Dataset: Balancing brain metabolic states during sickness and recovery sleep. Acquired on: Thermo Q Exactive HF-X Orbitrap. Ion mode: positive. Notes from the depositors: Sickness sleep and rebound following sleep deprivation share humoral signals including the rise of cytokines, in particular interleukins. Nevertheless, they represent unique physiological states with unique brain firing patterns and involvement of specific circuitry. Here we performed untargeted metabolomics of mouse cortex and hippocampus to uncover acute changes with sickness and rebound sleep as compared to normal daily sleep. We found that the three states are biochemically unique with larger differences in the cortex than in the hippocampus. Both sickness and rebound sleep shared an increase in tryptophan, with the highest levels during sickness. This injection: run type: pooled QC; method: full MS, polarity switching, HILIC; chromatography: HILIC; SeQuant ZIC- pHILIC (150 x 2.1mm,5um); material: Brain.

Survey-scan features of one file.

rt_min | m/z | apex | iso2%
18.54 | 132.1019 | 2.2e6 | -
18.54 | 124.0869 | 7.2e5 | -
18.56 | 98.9841 | 1.1e6 | -
18.60 | 104.0706 | 4.3e6 | -
18.60 | 135.1015 | 2.7e6 | -
18.60 | 552.8443 | 1.6e6 | -
18.61 | 176.9757 | 6.6e5 | -
18.63 | 257.9774 | 4.0e5 | -
18.67 | 529.9022 | 3.6e5 | -
18.69 | 217.9977 | 2.4e6 | -
18.69 | 132.1019 | 2.1e6 | -
18.69 | 212.0898 | 4.6e5 | -
18.71 | 118.0862 | 5.8e6 | -
18.71 | 212.1200 | 4.0e5 | -
18.73 | 176.9671 | 6.1e5 | -
18.75 | 135.1015 | 2.6e6 | -
18.78 | 393.9196 | 4.1e5 | -
18.84 | 114.0662 | 2.1e6 | -
18.84 | 157.1223 | 6.6e5 | -
18.84 | 352.9231 | 3.2e5 | -
18.86 | 101.0597 | 8.5e5 | -
18.86 | 176.9764 | 6.6e5 | -
18.86 | 176.9782 | 2.9e5 | -
18.88 | 158.9607 | 2.8e6 | -
18.88 | 552.8567 | 1.6e6 | -
18.88 | 212.1213 | 3.5e5 | -
18.88 | 352.9477 | 3.4e5 | -
18.90 | 130.0498 | 1.6e6 | -
18.90 | 235.9663 | 1.5e6 | -
18.90 | 136.0216 | 1.5e6 | -
18.90 | 129.0910 | 1.3e6 | -
18.90 | 98.9841 | 1.2e6 | -
18.90 | 259.9662 | 6.9e5 | -
18.90 | 113.0597 | 4.3e5 | -
18.90 | 904.7845 | 4.2e5 | -
18.92 | 132.1018 | 2.1e6 | -
18.92 | 176.9531 | 5.1e5 | -
18.93 | 194.0844 | 4.7e6 | -
18.93 | 214.0907 | 2.9e6 | -
18.93 | 217.9977 | 2.6e6 | -
18.93 | 376.8928 | 1.1e6 | -
18.93 | 728.8223 | 6.3e5 | -
18.93 | 176.9672 | 5.8e5 | -
18.93 | 352.9246 | 3.3e5 | -
18.95 | 104.0706 | 5.0e6 | -
18.95 | 122.0811 | 2.7e6 | 23
18.95 | 86.0600 | 1.2e6 | -
18.97 | 176.9906 | 5.3e5 | -
18.97 | 217.1797 | 3.2e5 | -
19.01 | 411.9174 | 4.0e5 | -
19.03 | 212.0901 | 4.5e5 | -
19.03 | 253.9644 | 3.4e5 | -
19.09 | 398.8747 | 3.5e5 | -
19.10 | 123.0403 | 4.1e5 | -
19.12 | 124.0968 | 2.4e6 | -
19.12 | 115.0753 | 1.3e6 | -
19.12 | 111.1168 | 1.0e6 | -
19.12 | 119.0395 | 4.5e5 | -
19.14 | 396.8988 | 5.6e5 | -
19.16 | 220.9351 | 9.5e5 | -
19.16 | 254.9483 | 6.8e5 | -
19.18 | 236.9378 | 4.4e5 | -
19.18 | 416.8730 | 3.8e5 | -
19.22 | 143.0396 | 4.3e5 | -
19.24 | 122.0812 | 2.8e6 | -
19.24 | 276.9304 | 6.0e5 | -
19.24 | 383.2172 | 3.4e5 | -
19.24 | 236.9090 | 2.7e5 | -
19.24 | 271.9748 | 2.6e5 | -
19.28 | 223.0636 | 1.3e6 | -
19.28 | 391.2839 | 5.5e5 | -
19.28 | 226.1801 | 2.6e5 | -
19.29 | 276.1957 | 5.5e6 | -
19.29 | 327.2528 | 5.1e6 | -
19.29 | 488.3943 | 4.4e6 | 5
19.29 | 228.1958 | 1.3e6 | -
19.29 | 219.1743 | 7.5e5 | -
19.29 | 234.1852 | 7.3e5 | -
19.29 | 161.0961 | 7.1e5 | -
19.29 | 419.3151 | 5.9e5 | -
19.29 | 220.1332 | 4.0e5 | -
19.29 | 201.1485 | 3.6e5 | -
19.29 | 177.1274 | 2.7e5 | -
19.29 | 365.2068 | 2.5e5 | -
19.31 | 132.1019 | 3.2e6 | -
19.31 | 663.4532 | 1.9e6 | 9
19.31 | 247.1804 | 1.8e6 | -
19.31 | 233.1899 | 1.7e6 | 7
19.31 | 383.3152 | 1.6e6 | -
19.31 | 224.2008 | 9.4e5 | -
19.31 | 191.0855 | 6.8e5 | -
19.31 | 250.1800 | 6.7e5 | -
19.31 | 194.1175 | 6.0e5 | -
19.31 | 228.2321 | 5.5e5 | -
19.31 | 680.4796 | 5.3e5 | -
19.31 | 310.3102 | 4.8e5 | -
19.31 | 282.2789 | 4.8e5 | -
19.31 | 447.3466 | 4.1e5 | -
19.31 | 537.3548 | 4.0e5 | -
19.31 | 275.1751 | 4.0e5 | -
19.31 | 256.2633 | 3.7e5 | -
19.31 | 565.3861 | 3.7e5 | -
19.31 | 284.2946 | 3.6e5 | -
19.31 | 321.3150 | 3.5e5 | -
19.31 | 521.3808 | 3.4e5 | -
19.31 | 244.2270 | 2.8e5 | -
19.31 | 549.4121 | 2.8e5 | -
19.31 | 245.2012 | 2.6e5 | -
19.31 | 198.1853 | 2.6e5 | -
19.31 | 161.0597 | 2.6e5 | -
19.31 | 272.2582 | 2.5e5 | -
19.31 | 238.1801 | 2.5e5 | -
19.33 | 144.9822 | 3.2e6 | -
19.33 | 647.4582 | 1.8e6 | 12
19.33 | 572.4881 | 1.2e6 | -
19.33 | 249.1960 | 5.3e5 | -
19.33 | 200.2008 | 4.4e5 | -
19.33 | 172.1696 | 4.2e5 | -
19.33 | 236.0739 | 3.7e5 | -
19.33 | 205.1588 | 3.0e5 | -
19.33 | 222.1852 | 2.9e5 | -
19.33 | 210.1853 | 2.9e5 | -
19.33 | 186.1853 | 2.6e5 | -
19.35 | 219.0474 | 4.0e5 | -
19.35 | 268.0142 | 3.0e5 | -
19.37 | 250.9877 | 1.1e6 | -
19.37 | 311.1638 | 2.7e5 | -
19.39 | 146.9804 | 1.4e6 | -
19.39 | 122.0964 | 6.2e5 | -
19.45 | 194.0846 | 2.3e6 | -
19.47 | 195.1129 | 4.9e5 | -
19.52 | 128.1070 | 5.3e6 | -
19.60 | 352.9349 | 7.8e5 | -
19.75 | 194.0845 | 2.1e6 | -
19.81 | 178.9862 | 2.9e5 | -
19.85 | 202.1801 | 4.5e5 | -
19.87 | 903.8197 | 7.8e5 | 16
19.91 | 876.8007 | 3.6e5 | 25
19.93 | 124.0870 | 3.5e6 | -
19.93 | 902.8163 | 1.2e6 | -
19.99 | 124.0870 | 3.6e6 | -
20.02 | 128.1070 | 4.2e6 | -
20.02 | 124.0870 | 3.8e6 | -
20.18 | 124.0870 | 4.6e6 | -
20.20 | 85.0760 | 6.1e5 | -
20.20 | 98.0713 | 5.3e5 | -
20.20 | 112.0869 | 2.7e5 | -
20.20 | 110.0713 | 2.6e5 | -
20.33 | 124.0870 | 5.3e6 | -
20.48 | 135.1016 | 3.0e6 | -
20.48 | 85.0760 | 1.1e6 | -
20.58 | 98.0713 | 1.9e6 | -
20.58 | 140.0819 | 1.0e6 | -
20.58 | 110.0713 | 8.4e5 | -
20.58 | 113.0710 | 8.2e5 | -
20.58 | 112.0869 | 7.1e5 | -
20.58 | 122.0713 | 6.4e5 | -
20.58 | 97.0761 | 4.8e5 | -
20.58 | 152.0819 | 4.8e5 | -
20.58 | 84.0557 | 4.5e5 | -
20.58 | 126.0662 | 4.4e5 | -
20.58 | 138.0662 | 4.0e5 | -
20.58 | 95.0604 | 3.1e5 | -
20.58 | 167.0928 | 3.1e5 | -
20.58 | 125.0822 | 2.6e5 | -
20.68 | 85.0760 | 8.7e5 | -
20.68 | 112.0869 | 6.8e5 | -
20.68 | 110.0713 | 6.8e5 | -
20.68 | 98.0713 | 5.7e5 | -
20.68 | 97.0761 | 3.6e5 | -
20.68 | 140.0818 | 3.0e5 | -
20.70 | 122.0713 | 4.0e5 | -
20.73 | 113.0709 | 7.1e5 | -
20.73 | 73.0760 | 3.2e5 | -
20.81 | 85.0760 | 9.1e5 | -
20.87 | 112.0869 | 3.3e5 | -
20.91 | 194.0845 | 1.3e6 | -
21.02 | 85.0760 | 1.7e6 | -
21.02 | 110.0713 | 3.4e5 | -
21.18 | 194.0845 | 1.4e6 | -
21.19 | 85.0760 | 1.4e6 | -
21.19 | 103.0866 | 3.0e5 | -
21.29 | 239.1389 | 4.2e6 | -
21.31 | 125.0709 | 3.1e6 | -
21.42 | 85.0760 | 8.9e5 | -
21.44 | 125.0709 | 3.3e6 | -
21.48 | 112.0869 | 5.5e5 | -
21.48 | 122.0713 | 2.8e5 | -
21.52 | 103.0866 | 5.9e5 | -
21.52 | 110.0713 | 5.0e5 | -
21.65 | 239.1389 | 4.6e6 | -
21.67 | 85.0760 | 1.9e6 | -
21.67 | 194.0846 | 1.7e6 | -
21.67 | 110.0713 | 4.6e5 | -
21.79 | 135.1015 | 3.0e6 | -
21.79 | 85.0760 | 1.7e6 | -
21.79 | 110.0713 | 5.4e5 | -
21.79 | 84.0556 | 3.8e5 | -
21.88 | 104.0706 | 2.2e6 | -
21.90 | 112.0868 | 4.6e5 | -
21.92 | 98.0712 | 1.0e6 | -
21.92 | 73.0760 | 2.9e5 | -
22.11 | 112.0868 | 5.0e5 | -
22.11 | 110.0712 | 4.5e5 | -
22.11 | 122.0712 | 3.1e5 | -
22.11 | 85.0760 | 3.1e5 | -
22.19 | 194.0845 | 2.0e6 | -
22.23 | 98.0713 | 6.5e5 | -
22.34 | 194.0846 | 2.0e6 | -
22.46 | 104.0705 | 2.7e6 | -
22.48 | 125.0709 | 3.3e6 | -
22.48 | 194.0845 | 2.2e6 | -
22.52 | 239.1388 | 4.5e6 | -
22.56 | 135.1015 | 2.8e6 | -
22.63 | 85.0759 | 1.0e6 | -
22.63 | 98.0712 | 7.5e5 | -
22.65 | 239.1387 | 4.6e6 | -
22.65 | 104.1069 | 6.8e5 | -
22.69 | 104.0705 | 2.9e6 | -
22.69 | 194.0845 | 2.3e6 | -
22.75 | 85.0759 | 1.6e6 | -
22.75 | 112.0868 | 3.5e5 | -
22.75 | 110.0712 | 3.0e5 | -
22.80 | 124.0969 | 1.4e6 | -
22.86 | 239.1388 | 4.5e6 | -
22.88 | 194.0844 | 2.3e6 | -
23.07 | 194.0845 | 2.4e6 | -
23.13 | 125.0709 | 3.4e6 | -
23.15 | 239.1388 | 4.7e6 | -
23.15 | 135.1015 | 2.7e6 | -
23.15 | 85.0760 | 1.3e6 | -
23.15 | 98.0713 | 1.1e6 | -
23.15 | 112.0869 | 5.6e5 | -
23.15 | 140.0818 | 4.5e5 | -
23.15 | 110.0713 | 4.2e5 | -
23.15 | 122.0713 | 2.9e5 | -
23.19 | 104.0705 | 3.2e6 | -
23.23 | 88.0757 | 5.8e6 | -
23.26 | 239.1388 | 4.6e6 | -
23.26 | 104.0705 | 3.2e6 | -
23.32 | 85.0760 | 1.7e6 | -
23.32 | 110.0712 | 3.2e5 | -
23.34 | 194.0845 | 2.8e6 | -
23.42 | 194.0846 | 2.8e6 | -
23.44 | 171.1127 | 4.0e6 | -
23.49 | 98.0713 | 5.9e5 | -
23.49 | 112.0869 | 5.0e5 | -
23.49 | 110.0713 | 3.6e5 | -
23.49 | 85.0760 | 3.1e5 | -
23.57 | 124.0968 | 1.6e6 | -
23.63 | 190.1073 | 9.8e5 | -
23.65 | 88.0756 | 6.0e6 | -
23.67 | 194.0845 | 3.0e6 | -
23.72 | 136.0215 | 1.1e6 | -
23.86 | 149.0233 | 5.7e6 | -
23.86 | 104.0705 | 3.4e6 | -
23.86 | 130.1590 | 1.9e6 | -
23.88 | 194.0845 | 3.3e6 | -
23.90 | 88.0756 | 5.6e6 | -
23.93 | 85.0760 | 1.4e6 | -
23.93 | 103.0865 | 4.3e5 | -
23.97 | 171.1127 | 4.1e6 | -
23.99 | 239.1388 | 4.6e6 | -
23.99 | 132.1019 | 1.3e6 | -
24.01 | 98.0712 | 1.0e6 | -
24.01 | 112.0869 | 6.0e5 | -
24.01 | 140.0818 | 5.9e5 | -
24.01 | 137.0821 | 4.0e5 | -
24.01 | 123.0665 | 3.9e5 | -
24.01 | 73.0760 | 3.7e5 | -
24.01 | 126.0661 | 2.8e5 | -
24.03 | 124.0969 | 1.8e6 | -
24.11 | 194.0845 | 3.3e6 | -
24.13 | 85.0760 | 1.3e6 | -
24.13 | 112.0869 | 9.5e5 | -
24.13 | 110.0713 | 8.3e5 | -
24.13 | 122.0712 | 6.2e5 | -
24.13 | 97.0760 | 5.3e5 | -
24.13 | 136.0870 | 3.2e5 | -
24.20 | 98.0713 | 1.3e6 | -
24.20 | 85.0760 | 1.1e6 | -
24.20 | 110.0713 | 6.4e5 | -
24.24 | 171.1127 | 4.7e6 | -
24.24 | 166.0975 | 1.1e6 | -
24.30 | 85.0760 | 1.7e6 | -
24.32 | 194.0845 | 3.6e6 | -
24.34 | 103.0866 | 2.9e5 | -
24.35 | 88.0757 | 5.9e6 | -
24.45 | 85.0760 | 2.9e6 | -
24.45 | 98.0712 | 1.0e6 | -
24.45 | 112.0869 | 8.0e5 | -
24.45 | 103.0865 | 7.2e5 | -
24.45 | 110.0712 | 6.2e5 | -
24.45 | 84.0556 | 5.4e5 | -
24.45 | 97.0760 | 5.1e5 | -
24.45 | 122.0712 | 3.7e5 | -
24.53 | 239.1388 | 4.5e6 | -
24.53 | 194.0845 | 3.8e6 | -
24.53 | 118.0862 | 2.9e6 | -
24.53 | 190.1073 | 1.5e6 | -
24.55 | 85.0760 | 1.6e6 | -
24.55 | 98.0712 | 1.6e6 | -
24.55 | 110.0712 | 9.5e5 | -
24.55 | 112.0868 | 9.4e5 | -
24.55 | 122.0712 | 6.5e5 | -
24.55 | 97.0760 | 5.5e5 | -
24.55 | 136.0869 | 3.1e5 | -
24.74 | 98.0712 | 9.0e5 | -
24.74 | 85.0760 | 4.6e5 | -
24.74 | 110.0712 | 4.2e5 | -
24.85 | 88.0756 | 5.7e6 | -
24.93 | 104.0705 | 4.8e6 | -
24.93 | 85.0759 | 2.2e6 | -
24.93 | 190.1073 | 1.6e6 | -
24.93 | 132.1018 | 1.4e6 | -
24.93 | 112.0868 | 5.3e5 | -
24.93 | 103.0865 | 5.1e5 | -
24.93 | 126.1025 | 3.6e5 | -
24.95 | 118.0861 | 2.9e6 | -
24.95 | 98.0712 | 9.9e5 | -
24.95 | 110.0712 | 4.6e5 | -
24.95 | 97.0760 | 2.9e5 | -
24.95 | 122.0712 | 2.5e5 | -
25.00 | 239.1387 | 4.3e6 | -
25.00 | 118.0861 | 2.8e6 | -
25.06 | 85.0760 | 1.3e6 | -
25.20 | 212.0982 | 6.0e5 | -
25.23 | 104.0705 | 4.7e6 | -
25.23 | 239.1387 | 4.5e6 | -
25.25 | 118.0861 | 3.0e6 | -
25.25 | 190.1072 | 1.6e6 | -
25.25 | 73.0759 | 2.9e5 | -
25.29 | 85.0760 | 1.8e6 | -
25.29 | 103.0865 | 6.8e5 | -
25.29 | 112.0868 | 5.8e5 | -
25.29 | 110.0712 | 5.6e5 | -
25.29 | 97.0760 | 4.2e5 | -
25.31 | 124.0969 | 1.6e6 | -
25.41 | 104.0705 | 4.6e6 | -
25.46 | 104.0705 | 5.0e6 | -
25.46 | 171.1127 | 4.9e6 | -
25.46 | 118.0862 | 3.0e6 | -
25.48 | 239.1388 | 4.4e6 | -
25.52 | 85.0760 | 1.2e6 | -
25.52 | 98.0712 | 1.2e6 | -
25.52 | 112.0869 | 8.8e5 | -
25.52 | 110.0712 | 6.5e5 | -
25.52 | 97.0760 | 5.3e5 | -
25.52 | 122.0712 | 4.4e5 | -
25.52 | 103.0866 | 4.3e5 | -
25.58 | 194.0845 | 4.2e6 | -
25.64 | 88.0756 | 6.1e6 | -
25.71 | 194.0844 | 4.3e6 | -
25.73 | 111.0804 | 2.7e5 | -
25.79 | 112.0868 | 8.8e5 | -
25.79 | 110.0712 | 7.7e5 | -
25.79 | 122.0712 | 6.0e5 | -
25.83 | 194.0845 | 4.5e6 | -
25.85 | 97.0760 | 5.3e5 | -
25.85 | 111.0916 | 4.1e5 | -
25.85 | 163.0977 | 3.4e5 | -
25.85 | 137.0821 | 3.1e5 | -
25.87 | 104.0705 | 5.0e6 | -
25.88 | 239.1388 | 4.6e6 | -
25.94 | 104.0705 | 5.1e6 | -
25.96 | 130.1590 | 4.1e6 | -
25.96 | 85.0760 | 2.1e6 | -
25.96 | 98.0712 | 1.2e6 | -
